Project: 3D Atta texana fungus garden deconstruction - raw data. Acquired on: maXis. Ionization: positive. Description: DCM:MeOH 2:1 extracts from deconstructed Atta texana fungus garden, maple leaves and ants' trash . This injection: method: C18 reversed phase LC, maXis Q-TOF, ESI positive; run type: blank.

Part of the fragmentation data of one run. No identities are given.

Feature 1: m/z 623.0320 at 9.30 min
540.0060 100
623.0325 96
355.0679 58
299.0600 54
477.9884 40
223.0621 31
285.0085 31
225.0410 28
558.0166 27
359.0273 24

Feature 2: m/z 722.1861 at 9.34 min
722.1816 100
357.0667 96
239.0769 85
237.0770 84
361.0228 79
301.0558 65
238.0786 63
356.0684 59
355.0687 56
299.0590 55

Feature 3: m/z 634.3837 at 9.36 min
252.9480 100
253.9471 17
234.9372 16
276.9847 11
254.9467 9

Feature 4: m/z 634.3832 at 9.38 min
252.9486 100
234.9382 17
253.9496 16
254.9452 12
276.9839 9

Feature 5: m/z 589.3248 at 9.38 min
252.9489 100
234.9367 17
254.9480 11
253.9476 11
276.9827 4

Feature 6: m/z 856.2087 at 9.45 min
856.2078 100
357.0675 26
355.0693 21
356.0697 19
299.0605 12
361.0251 11
358.0673 10
301.0591 10
359.0275 9
223.0620 8

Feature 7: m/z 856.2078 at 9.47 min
856.2067 100
357.0664 43
355.0690 36
356.0686 34
299.0613 24
361.0255 20
359.0279 19
301.0592 18
358.0667 18
360.0280 15

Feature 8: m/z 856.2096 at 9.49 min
856.2095 100
357.0679 51
355.0706 47
356.0684 29
299.0602 26
301.0594 21
361.0245 20
223.0617 20
359.0279 19
358.0695 18

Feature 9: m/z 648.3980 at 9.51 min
252.9488 100
253.9503 16
234.9388 13
254.9468 9
290.9997 4

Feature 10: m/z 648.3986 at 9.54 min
252.9485 100
234.9368 17
253.9508 13
254.9479 8
294.9867 6

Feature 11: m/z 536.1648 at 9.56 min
299.0607 100
167.0536 42
300.0616 26
344.9753 20
415.0361 15
281.0504 13
239.0945 13
301.0596 11
359.0269 11
225.0417 9

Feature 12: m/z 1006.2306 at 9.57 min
1006.2307 100
1004.2430 70
1003.2474 56
355.0629 34
357.0713 32
358.0674 23
356.0700 19
430.0923 18
372.0983 18
299.0561 17

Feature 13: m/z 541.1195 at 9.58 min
541.1187 100
301.0592 8
299.0598 4
300.0616 4
167.0534 3
346.9732 2
302.0570 2
169.0526 2
417.0349 1
241.0920 1

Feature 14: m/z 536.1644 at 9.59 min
299.0600 100
167.0532 37
300.0605 23
344.9750 19
301.0580 13
239.0934 12
415.0357 12
281.0500 12
359.0266 10
225.0407 9

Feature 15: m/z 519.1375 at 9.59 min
299.0598 100
167.0533 48
300.0611 24
344.9744 23
225.0404 17
301.0572 14
239.0927 12
281.0494 11
149.0435 11
283.0304 10

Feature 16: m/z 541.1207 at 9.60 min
541.1207 100
301.0590 8
299.0613 6
300.0631 5
167.0540 4
302.0581 2
346.9738 2
417.0367 1
169.0506 1
168.0541 1

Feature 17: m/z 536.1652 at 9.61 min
299.0609 100
167.0533 43
300.0607 25
344.9753 21
281.0504 12
301.0586 12
415.0364 12
239.0932 11
225.0410 10
359.0271 10

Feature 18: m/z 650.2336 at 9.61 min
132.0997 100
167.0509 16
299.0628 13
460.9424 5
133.1029 4

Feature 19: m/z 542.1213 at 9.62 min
542.1209 100
301.0566 7
300.0629 5
167.0530 3
302.0591 3
169.0510 3
418.0319 2
303.0558 2
346.9711 2
299.0586 2

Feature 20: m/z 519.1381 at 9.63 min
299.0598 100
167.0524 57
300.0594 31
344.9756 29
225.0416 20
281.0494 16
301.0586 14
239.0931 12
168.0549 12
149.0429 10

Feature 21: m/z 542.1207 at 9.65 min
542.1218 100
301.0610 10
300.0592 7
167.0548 6
302.0601 5
303.0576 5
169.0495 3
283.0514 2
346.9765 2
418.0365 2

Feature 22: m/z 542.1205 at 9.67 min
542.1212 100
300.0573 10
301.0543 8
302.0598 8
167.0534 7
169.0481 5
150.0433 5
299.0570 4
347.9665 4
346.9665 3

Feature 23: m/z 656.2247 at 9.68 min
237.0769 100
238.0762 20
239.0727 11
311.0943 8
299.0609 4

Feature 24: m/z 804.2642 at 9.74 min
239.0929 100
167.0527 83
355.0682 49
225.0397 47
299.0618 35
168.0544 31
460.9475 29
474.9965 28
563.0718 24
359.0331 24

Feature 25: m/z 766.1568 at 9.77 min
766.1559 100
357.0631 34
299.0613 31
223.0628 27
301.0600 25
300.0594 21
355.0704 20
225.0580 16
224.0598 14
356.0723 12

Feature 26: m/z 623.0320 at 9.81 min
623.0319 100
540.0049 90
477.9888 40
558.0188 27
393.9671 23
415.9717 18
455.9859 17
475.9967 15
541.0079 13
351.9587 11

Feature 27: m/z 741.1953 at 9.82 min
299.0616 100
167.0512 41
359.0275 40
300.0607 37
225.0427 35
355.0676 28
239.0931 22
149.0436 20
415.0342 16
344.9723 15

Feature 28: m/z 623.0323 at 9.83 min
540.0043 100
623.0325 86
477.9877 47
393.9691 30
475.9937 26
558.0167 25
455.9853 21
413.9760 14
331.9536 14
415.9732 12

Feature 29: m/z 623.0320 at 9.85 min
540.0052 100
623.0317 87
477.9890 45
558.0145 32
393.9697 28
455.9874 25
475.9935 24
413.9748 14
541.0071 13
415.9708 11

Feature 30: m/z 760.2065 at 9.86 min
299.0614 100
359.0244 51
239.0924 46
167.0538 43
225.0418 35
184.0714 30
300.0605 29
355.0684 28
301.0577 20
360.0293 20

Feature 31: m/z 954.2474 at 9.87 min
608.9866 100
167.0534 90
239.0933 65
355.0696 51
594.9354 51
801.1268 50
713.0566 43
819.1371 43
541.1172 43
609.9912 39

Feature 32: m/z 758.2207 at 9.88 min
299.0603 100
359.0277 56
167.0540 44
239.0934 38
415.0369 31
355.0701 29
300.0600 26
225.0419 24
360.0283 18
429.0885 17

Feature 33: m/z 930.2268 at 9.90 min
930.2272 100
355.0692 30
357.0668 29
356.0695 23
299.0607 16
359.0277 14
361.0258 13
373.0970 11
371.0999 11
358.0677 11

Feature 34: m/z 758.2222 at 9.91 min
299.0599 100
359.0271 52
239.0934 43
167.0531 35
415.0350 29
225.0410 27
300.0616 25
355.0687 25
429.0869 19
360.0262 17

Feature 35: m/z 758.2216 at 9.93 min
299.0610 100
359.0280 58
239.0938 44
167.0537 36
355.0696 28
415.0369 27
300.0620 26
225.0419 26
429.0890 21
360.0272 20

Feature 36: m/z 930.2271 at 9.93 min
930.2274 100
355.0682 37
357.0670 35
356.0698 23
299.0621 19
361.0256 17
359.0276 15
373.0970 14
360.0270 12
301.0607 11

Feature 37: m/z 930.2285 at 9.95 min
930.2234 100
357.0691 33
167.0525 27
299.0593 25
356.0684 21
355.0684 20
359.0268 19
431.0869 14
223.0600 14
361.0186 13

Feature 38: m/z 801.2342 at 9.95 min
299.0595 100
359.0276 46
239.0925 37
167.0524 36
300.0599 20
225.0406 19
415.0357 17
429.0867 17
281.0498 15
301.0571 15

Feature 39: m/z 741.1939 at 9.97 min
299.0599 100
359.0280 67
167.0532 41
239.0929 33
225.0421 19
344.9725 17
281.0530 15
355.0743 13
415.0358 13
301.0614 13

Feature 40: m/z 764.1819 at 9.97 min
301.0579 100
299.0607 99
239.0938 86
300.0615 73
167.0535 73
361.0267 69
360.0284 53
241.0919 48
359.0274 47
417.0332 38

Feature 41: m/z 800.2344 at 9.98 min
299.0600 100
359.0284 48
167.0535 47
239.0928 40
300.0611 37
415.0359 30
225.0430 23
301.0605 23
355.0721 18
240.0969 17

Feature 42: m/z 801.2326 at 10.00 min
299.0616 100
239.0933 77
355.0690 64
359.0270 60
167.0510 48
300.0616 47
225.0434 39
415.0391 29
360.0327 28
429.0894 26

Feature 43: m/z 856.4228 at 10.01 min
372.8826 100
414.9314 74
396.9194 65
390.8913 59
456.9738 47
438.9672 33
397.9230 32
373.8851 27
415.9319 22
416.9267 18

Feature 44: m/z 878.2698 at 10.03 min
239.0941 100
167.0537 97
225.0440 37
299.0580 29
355.0673 23
478.9645 23
475.0067 20
168.0551 19
549.0227 19
240.0961 19

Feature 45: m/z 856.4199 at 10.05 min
167.0550 100
239.0934 85
372.8793 65
240.0940 61
396.9141 57
390.8923 39
361.0259 37
417.0281 37
551.0338 34
168.0582 31

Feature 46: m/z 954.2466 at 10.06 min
239.0924 100
167.0530 93
240.0944 45
684.0150 41
608.9844 40
594.9387 38
299.0628 37
612.9542 33
683.0143 32
771.0844 32

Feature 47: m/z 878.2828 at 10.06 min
239.0952 100
167.0558 79
299.0567 32
478.9594 26
147.0640 19
168.0545 18
241.0928 18
638.0908 17
359.0316 16
300.0663 16

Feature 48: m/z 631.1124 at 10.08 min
631.1145 100
153.0524 4
161.1299 4
287.0145 3
227.2104 3
425.0253 3
191.0354 3

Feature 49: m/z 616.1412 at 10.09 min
616.1437 100
357.0680 99
358.0688 93
301.0602 66
239.0940 65
241.0932 60
356.0715 52
167.0536 51
287.0066 47
359.0643 47

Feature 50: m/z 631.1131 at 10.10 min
631.1131 100
385.2941 3
175.1440 3
392.2114 3

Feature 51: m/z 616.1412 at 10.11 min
616.1405 100
357.0669 79
358.0677 64
301.0587 49
241.0911 47
239.0935 43
356.0701 43
287.0068 43
240.0943 36
167.0535 34

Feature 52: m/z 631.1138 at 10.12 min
631.1118 100
628.3272 3
280.2581 3
167.0482 3
585.5374 3
163.1085 3
343.0068 3

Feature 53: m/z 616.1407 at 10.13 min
357.0659 100
616.1403 90
358.0661 81
241.0906 64
301.0576 59
287.0063 57
239.0930 56
356.0688 53
240.0938 46
167.0536 43

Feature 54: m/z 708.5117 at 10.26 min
551.3291 100
495.2643 95
607.3901 89
663.4523 56
608.3952 35
552.3292 31
496.2659 23
439.2060 22
664.4537 20
609.3945 12

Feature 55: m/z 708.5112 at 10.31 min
495.2657 100
551.3273 96
607.3936 71
663.4528 32
552.3325 30
608.3948 29
496.2692 28
439.2026 24
664.4562 13
497.2746 8

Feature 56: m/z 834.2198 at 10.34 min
355.0685 100
299.0599 67
223.0628 56
359.0273 35
285.0091 33
356.0682 30
371.1009 29
300.0602 21
225.0411 17
357.0680 17

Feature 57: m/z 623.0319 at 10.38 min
623.0302 100
540.0055 76
558.0168 44
477.9879 37
475.9914 23
393.9680 22
415.9709 19
455.9862 18
413.9737 16
541.0051 11

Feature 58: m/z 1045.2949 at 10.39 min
239.0915 100
167.0541 82
299.0607 31
534.9664 23
683.0065 23
771.0795 22
684.0117 19
669.9567 17
225.0405 16
478.9598 16

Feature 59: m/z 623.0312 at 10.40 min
623.0330 100
540.0063 81
558.0125 36
477.9861 27
455.9846 26
413.9785 19
415.9706 17
475.9935 16
393.9729 15
541.0092 14

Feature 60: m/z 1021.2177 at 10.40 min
1021.2214 100
167.0536 32
239.0906 15
669.9681 13
241.0918 10
225.0363 10
610.0084 6
357.0650 6
300.0632 6
169.0517 5
